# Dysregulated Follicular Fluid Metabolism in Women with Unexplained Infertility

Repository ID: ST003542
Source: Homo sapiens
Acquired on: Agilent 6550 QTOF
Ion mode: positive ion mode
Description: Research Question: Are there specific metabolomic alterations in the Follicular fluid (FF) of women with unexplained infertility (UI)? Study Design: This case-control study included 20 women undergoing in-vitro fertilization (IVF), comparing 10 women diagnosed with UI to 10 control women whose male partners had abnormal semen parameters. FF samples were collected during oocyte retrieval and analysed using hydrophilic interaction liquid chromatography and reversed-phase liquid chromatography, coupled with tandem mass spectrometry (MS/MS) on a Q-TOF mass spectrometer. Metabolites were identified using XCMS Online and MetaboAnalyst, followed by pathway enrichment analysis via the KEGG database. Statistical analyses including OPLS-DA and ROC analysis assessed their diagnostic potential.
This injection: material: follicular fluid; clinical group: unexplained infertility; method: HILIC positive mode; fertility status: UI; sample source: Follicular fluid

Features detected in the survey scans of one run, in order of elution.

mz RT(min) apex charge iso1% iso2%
342.2212 3.26 2.8e3 - - -
449.1176 3.32 1.8e4 1 23 -
327.1202 3.32 1.6e4 1 32 -
428.1888 3.32 1.3e4 - - -
309.1092 3.32 1.3e4 1 25 -
204.0682 3.32 1.2e4 - - -
339.1197 3.32 1.1e4 - - -
212.0927 3.32 1.0e4 - - -
115.0533 3.32 1.0e4 - - -
297.1106 3.32 8.8e3 - - -
175.0737 3.32 8.7e3 - - -
233.0787 3.32 8.5e3 - - -
400.3388 3.32 8.4e3 - - -
213.1318 3.32 8.0e3 - - -
398.3233 3.32 7.6e3 - - -
191.0698 3.32 7.5e3 - - -
163.0739 3.32 7.4e3 - - -
165.0592 3.32 7.1e3 - - -
613.2199 3.32 7.0e3 - - -
351.2091 3.32 6.1e3 - - -
252.1609 3.32 6.0e3 - - -
124.0847 3.32 5.4e3 - - -
397.1511 3.32 5.2e3 - - -
202.1060 3.32 5.1e3 - - -
607.2525 3.32 5.0e3 - - -
233.0615 3.32 4.9e3 - - -
383.2377 3.32 4.2e3 - - -
189.0898 3.32 3.4e3 - - -
690.3944 3.32 3.3e3 - - -
532.4299 3.32 3.2e3 - - -
483.3222 3.32 3.1e3 - - -
394.2447 3.32 2.9e3 - - -
369.1895 3.37 1.4e4 - - -
285.1075 3.37 1.3e4 - - -
468.3044 3.37 1.3e4 - - -
627.1989 3.37 1.3e4 1 33 -
197.1377 3.37 1.2e4 - - -
218.0997 3.37 8.8e3 - - -
569.1983 3.37 7.8e3 - - -
170.0465 3.37 7.8e3 - - -
